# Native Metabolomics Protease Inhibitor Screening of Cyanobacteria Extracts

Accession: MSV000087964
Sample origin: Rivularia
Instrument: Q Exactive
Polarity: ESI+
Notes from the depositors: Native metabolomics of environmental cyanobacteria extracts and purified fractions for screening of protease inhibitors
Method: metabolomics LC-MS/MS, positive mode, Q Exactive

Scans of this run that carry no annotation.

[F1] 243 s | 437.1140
284.1760;3.6 301.2024;17.1 319.2139;2.2 320.1524;5.7 337.1790;42.5 339.1758;15.7 355.1913;6.3 402.0795;2.3 419.1027;39.0 437.1139;100.0

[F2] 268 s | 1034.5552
140.1070;31.5 150.0911;29.6 168.1021;51.8 223.1441;15.7 269.1499;49.0 334.1762;16.1 417.2126;40.3 420.1917;52.0 435.2240;100.0 971.4872;17.6

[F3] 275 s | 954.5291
140.1069;21.1 150.0914;22.3 168.1019;20.5 181.0974;11.8 181.1336;12.4 209.1286;24.0 251.1390;100.0 386.2074;42.8 417.2133;69.9 919.4915;38.1

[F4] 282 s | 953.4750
140.1070;25.9 150.0914;26.8 168.1018;30.6 181.0973;13.3 215.1178;16.1 243.1127;28.2 251.1390;100.0 417.2137;38.4 420.1919;34.3 953.4762;22.3

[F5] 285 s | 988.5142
140.1070;23.2 150.0915;8.9 168.1019;27.5 181.0972;10.5 243.1128;7.5 251.1390;100.0 334.1762;15.6 417.2132;65.0 420.1919;16.1 953.4764;8.4

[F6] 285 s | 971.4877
140.1070;30.6 168.1019;36.7 181.0971;13.0 243.1137;9.5 251.1390;100.0 334.1762;23.6 417.2131;69.3 420.1911;18.6 503.2284;10.3 836.3987;15.0

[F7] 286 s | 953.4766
140.1068;29.3 168.1019;45.0 181.0970;14.9 243.1130;9.0 251.1390;100.0 334.1758;24.9 417.2130;64.9 420.1916;16.2 503.2265;11.6 836.3976;21.4

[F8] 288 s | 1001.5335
140.1069;38.3 150.0914;43.9 168.1019;50.1 215.1182;24.6 243.1125;33.7 334.1758;100.0 352.1865;47.4 420.1914;46.5 465.2704;55.2 1001.5367;31.3

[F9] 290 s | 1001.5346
140.1072;27.0 150.0919;32.1 168.1019;46.9 215.1186;22.0 243.1121;35.5 334.1761;100.0 352.1880;41.0 420.1914;45.2 465.2702;58.4 1001.5321;36.0

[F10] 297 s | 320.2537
86.0970;25.9 175.1441;100.0 219.1339;27.5

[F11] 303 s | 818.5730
86.0969;4.4 114.0916;49.7 142.0863;100.0 196.1331;23.6 227.1754;14.5 255.1701;29.6 340.2593;33.5 453.3434;79.5 566.4275;99.1 818.5735;8.9

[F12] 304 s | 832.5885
85.0892;1.2 100.1125;100.0 196.1332;8.8 241.1911;13.9 255.1711;1.4 354.2750;24.2 467.3591;48.1 580.4432;59.2 832.5907;1.7

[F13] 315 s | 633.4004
98.0968;2.2 128.1071;10.5 148.1121;100.0 156.1021;15.2 283.2009;1.5 303.2067;25.6 430.3051;3.8 458.3017;6.5 588.3464;1.5 633.4025;20.5

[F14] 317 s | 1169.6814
140.1070;65.7 150.0912;19.7 168.1019;100.0 223.1438;24.8 251.1387;18.4 334.1758;70.4 386.2069;23.1 436.2443;42.3 632.3643;15.6 1134.6396;17.0

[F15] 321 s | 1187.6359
140.1071;59.9 150.0915;46.8 168.1020;100.0 215.1180;20.1 223.1440;27.1 243.1125;22.7 251.1391;30.1 334.1762;53.5 420.1908;17.0 436.2445;40.1

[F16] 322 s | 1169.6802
140.1070;62.6 150.0914;19.2 168.1019;100.0 209.1284;16.1 223.1441;27.2 251.1389;18.8 334.1761;75.0 386.2075;20.4 436.2440;41.6 1134.6439;20.0

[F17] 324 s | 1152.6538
140.1071;70.8 150.0913;29.2 168.1020;100.0 209.1283;18.4 223.1444;28.0 251.1382;15.4 334.1762;74.7 386.2079;21.3 436.2440;45.9 1134.6456;18.3

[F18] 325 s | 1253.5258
120.0809;17.8 140.1071;75.2 168.1019;100.0 215.1185;32.2 223.1444;35.3 230.0001;28.2 243.1129;27.5 251.1392;35.3 334.1767;17.8 436.2429;49.1

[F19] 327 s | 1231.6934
140.1070;61.1 150.0913;20.3 168.1019;100.0 223.1440;23.1 243.1130;11.7 251.1392;20.7 334.1762;58.1 420.1918;12.6 436.2442;33.6 1168.6302;12.7

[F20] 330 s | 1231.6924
140.1070;60.3 150.0914;20.0 168.1019;100.0 223.1440;27.6 243.1125;14.2 251.1392;17.8 334.1760;67.0 420.1909;16.3 436.2441;38.7 1168.6285;12.7

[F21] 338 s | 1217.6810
140.1069;59.2 150.0916;23.4 168.1020;100.0 223.1443;32.3 243.1134;16.7 251.1396;18.6 334.1755;81.4 420.1915;23.8 436.2437;44.2 1182.6228;13.4

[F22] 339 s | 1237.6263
140.1070;64.6 168.1019;100.0 184.0526;11.8 223.1442;27.1 241.1546;9.0 243.1121;8.8 251.1384;18.1 334.1761;55.0 436.2438;33.9 454.1544;8.8

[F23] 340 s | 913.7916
78.9498;1.8 116.0709;5.8 158.0818;2.1 315.8088;2.2 380.3145;2.1 398.3256;10.2 457.3999;100.0 457.4501;1.5 768.9822;1.5 913.7914;15.9

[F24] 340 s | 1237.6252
140.1070;64.4 168.1019;100.0 184.0524;11.9 223.1441;22.8 243.1126;9.9 251.1389;16.0 334.1762;60.1 408.2483;9.7 436.2442;38.8 454.1542;9.9

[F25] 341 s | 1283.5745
140.1069;69.3 168.1019;100.0 223.1439;28.4 229.9996;11.0 241.1559;7.6 251.1386;20.6 334.1761;64.4 408.2494;11.6 436.2440;43.4 519.2857;8.6

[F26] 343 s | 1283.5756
140.1071;72.4 168.1020;100.0 223.1440;30.7 243.1134;8.9 251.1390;17.4 315.7964;9.0 334.1768;64.3 408.2504;10.9 436.2448;35.8 500.1013;9.5

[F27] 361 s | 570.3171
86.0970;29.9 111.0807;7.0 112.0760;5.1 138.0912;4.9 196.1333;22.2 206.1176;38.0 224.1281;77.9 296.1491;25.3 415.2221;12.9 570.3174;100.0

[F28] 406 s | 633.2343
138.0548;47.0 149.9627;5.3 315.7096;7.7 315.7388;7.3 497.1959;28.9 498.2037;45.7 530.2304;8.4 546.2219;12.5 601.2070;9.5 633.2346;100.0

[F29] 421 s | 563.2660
91.9515;3.7 449.3102;2.6 479.5280;2.3 503.2416;11.5 504.2524;7.0 507.2362;2.4 508.0659;2.5 535.2718;13.1 563.2660;100.0

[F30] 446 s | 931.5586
78.9299;6.8 315.6724;5.5 315.7318;13.2 565.2440;100.0 566.2516;46.0 593.2390;18.3 621.2310;12.5 653.1567;6.1 653.2603;82.1 931.5603;77.7

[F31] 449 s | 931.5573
91.9483;9.7 91.9534;8.6 517.2191;8.1 565.2439;100.0 566.2545;59.9 593.2372;20.8 621.2314;15.2 625.2615;9.1 653.2603;80.8 931.5571;97.5

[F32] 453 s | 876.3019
91.9479;11.7 91.9538;11.2 232.8839;5.7 371.0991;7.9 476.3512;5.8 526.8214;7.2 531.9312;5.5 876.3028;100.0

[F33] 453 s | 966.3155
78.9340;8.7 78.9383;6.4 299.0621;6.5 315.7166;9.2 315.7463;9.2 315.7793;7.7 355.0699;14.2 393.9875;7.1 429.0884;16.9 966.3177;100.0

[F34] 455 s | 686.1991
91.0578;17.7 239.0948;18.8 355.0687;17.3 357.0670;15.8 359.0295;27.7 360.0304;17.9 361.0253;30.9 429.0896;20.9 431.0864;38.6 686.2021;100.0

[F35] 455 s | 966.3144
91.9515;11.4 237.0798;5.9 297.1505;3.1 299.0638;5.1 355.0716;10.6 359.0277;4.3 371.1022;8.9 429.0898;9.2 445.1225;3.9 966.3164;100.0

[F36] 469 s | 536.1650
149.0449;13.5 167.0554;17.0 281.0508;13.4 299.0616;100.0 344.9767;10.9 359.0284;9.8 415.0367;16.2 503.1071;15.1 519.1390;17.7 536.1653;44.1

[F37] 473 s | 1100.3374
91.9474;11.2 91.9525;16.2 299.0617;10.8 355.0716;39.2 359.0286;15.2 371.1013;23.5 429.0906;22.8 445.1201;12.6 503.1133;11.0 1100.3372;100.0

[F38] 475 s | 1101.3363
285.0096;7.5 299.0623;7.9 315.7293;9.7 315.7612;7.6 355.0700;19.0 356.0703;7.9 359.0284;8.6 371.1022;12.1 429.0908;9.1 1101.3413;100.0

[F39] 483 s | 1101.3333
78.9318;9.3 299.0622;12.5 315.7062;11.9 315.7365;9.2 315.7696;8.6 355.0699;20.8 356.0700;10.4 359.0285;8.6 371.0998;16.0 1101.3381;100.0

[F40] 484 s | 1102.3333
91.9522;14.0 355.0689;12.8 359.0305;8.6 371.0995;6.3 431.0900;6.2 445.1204;5.8 484.1673;5.2 502.1282;5.3 1056.2473;5.2 1102.3374;100.0

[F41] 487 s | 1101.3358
91.0581;4.5 91.9519;8.3 285.0119;4.4 299.0635;10.1 355.0709;16.9 356.0746;9.4 371.1030;10.4 372.1066;7.0 429.0929;4.4 1101.3407;100.0

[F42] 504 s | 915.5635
78.9329;5.0 315.6848;4.1 315.7441;7.9 545.2186;41.0 573.2116;9.9 577.2470;6.1 605.2392;100.0 637.2654;28.1 883.5339;11.6 915.5638;20.2
